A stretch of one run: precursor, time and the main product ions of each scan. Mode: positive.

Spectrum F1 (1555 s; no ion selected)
600.700/67
613.300/81
613.800/70
617.100/82
619.700/69
627.900/83
633.700/74
652.800/61
668.400/86
676.200/92
689.900/100
693.000/90
696.400/72
705.700/72
714.400/68
717.100/90
722.400/60
746.600/91
767.200/80
801.500/84

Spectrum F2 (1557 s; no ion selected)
605.100/55
627.400/55
629.600/58
633.500/67
636.900/51
655.400/51
661.600/62
675.300/100
682.300/61
684.600/61
698.600/61
702.300/65
705.800/50
710.800/50
751.400/55
787.600/59
789.100/50
823.700/50
831.900/55
846.400/57

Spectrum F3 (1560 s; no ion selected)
613.500/72
615.500/69
623.500/89
628.400/70
640.800/73
648.500/70
652.500/100
657.700/72
659.500/86
664.100/90
675.300/99
696.600/100
714.300/70
717.200/78
726.300/77
727.600/69
767.700/79
826.100/77
845.800/71
846.700/71

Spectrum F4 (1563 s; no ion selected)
612.900/76
614.500/64
616.600/84
617.300/66
628.600/87
641.000/84
662.400/79
673.100/72
674.900/78
675.300/79
682.100/66
687.800/81
696.200/74
698.100/71
701.400/69
717.000/100
729.400/66
767.700/80
783.500/69
835.400/65

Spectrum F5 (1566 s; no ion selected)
613.500/86
615.300/71
615.700/84
633.500/81
641.300/86
642.800/79
647.400/66
655.300/95
657.400/69
666.200/100
668.300/66
675.700/69
689.600/66
690.600/73
717.200/72
762.400/70
765.500/78
793.200/80
803.800/71
809.000/71

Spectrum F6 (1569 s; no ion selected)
615.400/98
616.700/84
626.700/87
632.000/88
670.100/100
673.400/65
674.700/66
682.800/72
686.100/66
689.800/59
699.000/95
701.100/83
713.400/75
715.200/84
725.300/62
760.700/62
761.700/66
769.700/62
847.500/88
849.000/76

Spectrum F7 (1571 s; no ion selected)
617.000/99
624.700/80
636.300/73
640.400/100
641.200/75
642.200/71
648.100/86
660.400/75
667.000/69
681.400/94
683.900/79
697.600/78
724.800/89
730.400/67
756.200/74
764.700/69
780.100/85
789.000/71
803.300/78
812.700/88

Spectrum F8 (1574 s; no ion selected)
618.700/100
640.900/77
657.800/97
668.300/84
671.500/81
674.600/94
676.100/93
700.000/99
713.600/97
726.300/82
733.600/98
736.400/90
740.800/92
749.000/91
751.100/78
762.900/100
782.800/89
803.300/81
804.400/77
836.400/84

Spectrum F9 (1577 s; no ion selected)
600.900/76
616.700/100
627.300/100
643.100/97
648.400/75
655.000/82
668.700/77
677.700/83
699.000/83
701.400/71
709.400/86
713.500/83
744.400/81
752.900/78
770.000/81
774.600/90
777.000/91
788.800/86
790.300/80
817.300/77

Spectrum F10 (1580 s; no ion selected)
615.100/79
627.400/91
631.500/65
640.500/82
641.400/66
649.400/64
665.500/69
675.300/69
689.100/68
716.700/66
722.500/80
727.400/68
749.500/82
770.900/71
782.900/65
801.200/75
803.900/100
815.700/72
818.600/72
846.700/80

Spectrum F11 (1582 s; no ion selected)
616.900/68
617.400/69
630.700/84
632.200/93
645.500/75
661.300/78
668.900/79
669.500/81
675.200/100
675.700/67
676.100/68
685.200/71
689.500/85
727.300/89
731.600/65
752.600/66
770.800/79
775.600/70
806.900/78
813.700/75

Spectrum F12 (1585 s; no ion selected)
617.100/77
629.400/80
631.200/88
640.600/68
643.400/67
653.000/80
656.700/77
675.800/97
687.400/100
695.500/77
696.500/64
701.400/73
709.100/72
715.800/66
721.600/70
731.000/72
741.200/66
745.100/72
769.400/70
844.500/76

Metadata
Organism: Homo sapiens
Study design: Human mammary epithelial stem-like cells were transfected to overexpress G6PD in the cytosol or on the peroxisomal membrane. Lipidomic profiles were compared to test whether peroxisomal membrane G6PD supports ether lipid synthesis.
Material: mammary epithelial stem-like cells
Method: P241-P369 scan
Strain: hMEC FL2
Project: Glucose-6-phosphate-dehydrogenase on old peroxisomes maintains self-renewal of epithelial stem cells after asymmetric cell division
Accession: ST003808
